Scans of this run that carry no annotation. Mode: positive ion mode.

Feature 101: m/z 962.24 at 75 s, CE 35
<productMz>655.01 935.86</productMz>
<intensity>0.219 1.000</intensity>

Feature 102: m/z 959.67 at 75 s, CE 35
<productMz>866.36 876.55</productMz>
<intensity>1.000 0.118</intensity>

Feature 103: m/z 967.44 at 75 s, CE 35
<productMz>346.23 471.22 525.16</productMz>
<intensity>0.399 1.000 0.204</intensity>

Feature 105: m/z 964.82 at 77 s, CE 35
<productMz>369.58</productMz>
<intensity>1.000</intensity>

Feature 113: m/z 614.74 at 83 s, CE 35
<productMz>242.90 386.39</productMz>
<intensity>0.406 1.000</intensity>

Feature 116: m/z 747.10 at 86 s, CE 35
<productMz>604.05</productMz>
<intensity>1.000</intensity>

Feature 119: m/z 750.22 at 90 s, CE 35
<productMz>617.50 628.07 643.55</productMz>
<intensity>0.281 1.000 0.154</intensity>

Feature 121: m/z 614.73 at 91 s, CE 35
<productMz>190.42</productMz>
<intensity>1.000</intensity>

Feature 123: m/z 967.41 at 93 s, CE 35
<productMz>508.01 776.46</productMz>
<intensity>1.000 0.503</intensity>

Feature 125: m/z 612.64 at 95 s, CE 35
<productMz>285.45</productMz>
<intensity>1.000</intensity>

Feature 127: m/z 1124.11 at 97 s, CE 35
<productMz>804.35</productMz>
<intensity>1.000</intensity>

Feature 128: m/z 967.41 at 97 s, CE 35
<productMz>662.97</productMz>
<intensity>1.000</intensity>

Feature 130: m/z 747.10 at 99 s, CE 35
<productMz>314.80</productMz>
<intensity>1.000</intensity>

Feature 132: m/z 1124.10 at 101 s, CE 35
<productMz>944.56</productMz>
<intensity>1.000</intensity>

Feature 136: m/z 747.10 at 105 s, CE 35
<productMz>235.08 336.34 377.60 462.03</productMz>
<intensity>1.000 0.319 0.631 0.520</intensity>

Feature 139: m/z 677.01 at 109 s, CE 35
<productMz>316.34 605.84</productMz>
<intensity>0.254 1.000</intensity>

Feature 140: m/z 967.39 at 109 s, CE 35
<productMz>587.65 618.04 836.66 922.04 941.92</productMz>
<intensity>1.000 0.593 0.280 0.192 0.475</intensity>

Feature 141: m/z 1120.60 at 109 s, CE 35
<productMz>1059.85</productMz>
<intensity>1.000</intensity>

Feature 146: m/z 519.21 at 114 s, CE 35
<productMz>182.95 406.92</productMz>
<intensity>0.228 1.000</intensity>

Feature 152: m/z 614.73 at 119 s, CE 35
<productMz>581.03</productMz>
<intensity>1.000</intensity>

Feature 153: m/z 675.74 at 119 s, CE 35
<productMz>312.56</productMz>
<intensity>1.000</intensity>

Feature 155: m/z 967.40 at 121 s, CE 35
<productMz>315.52</productMz>
<intensity>1.000</intensity>

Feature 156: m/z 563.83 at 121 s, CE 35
<productMz>535.12</productMz>
<intensity>1.000</intensity>

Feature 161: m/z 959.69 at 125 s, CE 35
<productMz>335.14 336.29 887.08</productMz>
<intensity>1.000 0.429 0.148</intensity>

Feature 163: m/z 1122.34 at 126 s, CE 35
<productMz>579.89</productMz>
<intensity>1.000</intensity>

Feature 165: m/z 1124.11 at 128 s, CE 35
<productMz>862.30</productMz>
<intensity>1.000</intensity>

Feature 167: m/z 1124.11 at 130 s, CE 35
<productMz>1094.01</productMz>
<intensity>1.000</intensity>

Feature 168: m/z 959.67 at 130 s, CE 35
<productMz>274.52 365.36 404.03 579.71</productMz>
<intensity>0.196 1.000 0.217 0.090</intensity>

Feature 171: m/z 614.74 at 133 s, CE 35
<productMz>195.45 407.18</productMz>
<intensity>0.477 1.000</intensity>

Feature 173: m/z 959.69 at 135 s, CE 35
<productMz>464.20 898.72</productMz>
<intensity>1.000 0.149</intensity>

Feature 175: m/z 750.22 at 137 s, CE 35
<productMz>300.96</productMz>
<intensity>1.000</intensity>

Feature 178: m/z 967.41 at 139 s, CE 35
<productMz>619.39 626.80</productMz>
<intensity>1.000 0.241</intensity>

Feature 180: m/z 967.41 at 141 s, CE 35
<productMz>398.11</productMz>
<intensity>1.000</intensity>

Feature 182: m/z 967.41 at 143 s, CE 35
<productMz>555.29</productMz>
<intensity>1.000</intensity>

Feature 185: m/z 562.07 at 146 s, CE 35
<productMz>467.94 525.17</productMz>
<intensity>1.000 0.993</intensity>

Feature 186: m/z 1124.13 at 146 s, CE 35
<productMz>1013.42</productMz>
<intensity>1.000</intensity>

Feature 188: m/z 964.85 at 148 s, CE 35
<productMz>507.13 890.15</productMz>
<intensity>0.837 1.000</intensity>

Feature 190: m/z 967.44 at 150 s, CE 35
<productMz>329.83 865.44</productMz>
<intensity>1.000 0.908</intensity>

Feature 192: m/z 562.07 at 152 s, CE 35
<productMz>298.37 300.45 523.33</productMz>
<intensity>1.000 0.708 0.363</intensity>

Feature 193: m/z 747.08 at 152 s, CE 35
<productMz>689.35</productMz>
<intensity>1.000</intensity>

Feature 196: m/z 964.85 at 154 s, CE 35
<productMz>893.62</productMz>
<intensity>1.000</intensity>

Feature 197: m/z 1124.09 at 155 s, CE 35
<productMz>556.52</productMz>
<intensity>1.000</intensity>

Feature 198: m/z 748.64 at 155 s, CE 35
<productMz>406.97 740.68</productMz>
<intensity>0.672 1.000</intensity>

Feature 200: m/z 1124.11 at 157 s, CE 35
<productMz>576.70 659.52 697.84</productMz>
<intensity>0.821 0.629 1.000</intensity>

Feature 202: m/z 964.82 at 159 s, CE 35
<productMz>548.54</productMz>
<intensity>1.000</intensity>

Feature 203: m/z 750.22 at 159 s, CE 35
<productMz>270.94 406.52</productMz>
<intensity>0.495 1.000</intensity>

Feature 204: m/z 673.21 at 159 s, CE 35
<productMz>313.13</productMz>
<intensity>1.000</intensity>

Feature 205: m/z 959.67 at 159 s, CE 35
<productMz>660.37</productMz>
<intensity>1.000</intensity>

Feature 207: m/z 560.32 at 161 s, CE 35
<productMz>524.13</productMz>
<intensity>1.000</intensity>

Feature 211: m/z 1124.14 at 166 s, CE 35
<productMz>516.52 690.79 811.83 833.49</productMz>
<intensity>1.000 0.714 0.129 0.117</intensity>

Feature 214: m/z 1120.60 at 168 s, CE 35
<productMz>838.66</productMz>
<intensity>1.000</intensity>

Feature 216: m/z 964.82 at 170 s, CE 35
<productMz>838.75</productMz>
<intensity>1.000</intensity>

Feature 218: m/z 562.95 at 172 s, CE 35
<productMz>509.55</productMz>
<intensity>1.000</intensity>

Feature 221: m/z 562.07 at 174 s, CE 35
<productMz>171.84</productMz>
<intensity>1.000</intensity>

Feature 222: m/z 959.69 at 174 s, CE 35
<productMz>584.67</productMz>
<intensity>1.000</intensity>

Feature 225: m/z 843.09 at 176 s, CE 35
<productMz>272.76 502.02</productMz>
<intensity>1.000 0.495</intensity>

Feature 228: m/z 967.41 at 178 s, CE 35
<productMz>482.73</productMz>
<intensity>1.000</intensity>

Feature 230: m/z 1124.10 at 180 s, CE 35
<productMz>501.08 505.00 934.23</productMz>
<intensity>1.000 0.315 0.175</intensity>

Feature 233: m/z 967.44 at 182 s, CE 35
<productMz>346.00</productMz>
<intensity>1.000</intensity>

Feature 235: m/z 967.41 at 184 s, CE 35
<productMz>424.47</productMz>
<intensity>1.000</intensity>

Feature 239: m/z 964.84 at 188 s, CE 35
<productMz>931.06</productMz>
<intensity>1.000</intensity>

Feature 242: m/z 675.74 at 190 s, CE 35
<productMz>631.25</productMz>
<intensity>1.000</intensity>

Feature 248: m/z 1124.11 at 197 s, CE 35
<productMz>409.27 739.45</productMz>
<intensity>0.542 1.000</intensity>

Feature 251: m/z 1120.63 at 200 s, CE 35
<productMz>346.35 846.28</productMz>
<intensity>0.353 1.000</intensity>

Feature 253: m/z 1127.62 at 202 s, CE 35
<productMz>313.10 471.71 659.00</productMz>
<intensity>0.820 0.229 1.000</intensity>

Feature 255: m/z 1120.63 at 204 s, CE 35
<productMz>704.20 1028.58</productMz>
<intensity>0.440 1.000</intensity>

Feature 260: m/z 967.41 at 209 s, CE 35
<productMz>308.92 532.97</productMz>
<intensity>1.000 0.923</intensity>

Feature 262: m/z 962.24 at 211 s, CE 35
<productMz>839.54</productMz>
<intensity>1.000</intensity>

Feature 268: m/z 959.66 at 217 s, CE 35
<productMz>420.42 647.07</productMz>
<intensity>1.000 0.495</intensity>

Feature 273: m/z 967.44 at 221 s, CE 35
<productMz>534.44 825.32</productMz>
<intensity>1.000 0.221</intensity>

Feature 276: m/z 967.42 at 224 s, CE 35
<productMz>698.02</productMz>
<intensity>1.000</intensity>

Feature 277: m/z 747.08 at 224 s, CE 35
<productMz>569.40 644.42 678.71</productMz>
<intensity>1.000 0.500 0.721</intensity>

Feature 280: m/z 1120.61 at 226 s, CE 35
<productMz>457.24 838.18</productMz>
<intensity>1.000 0.083</intensity>

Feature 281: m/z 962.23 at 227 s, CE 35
<productMz>576.30 597.01 764.99</productMz>
<intensity>0.514 0.406 1.000</intensity>

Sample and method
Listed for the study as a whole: food metagenome, blank sample
Instrument: LTQ-FT (Thermo Fisher Scientific)
This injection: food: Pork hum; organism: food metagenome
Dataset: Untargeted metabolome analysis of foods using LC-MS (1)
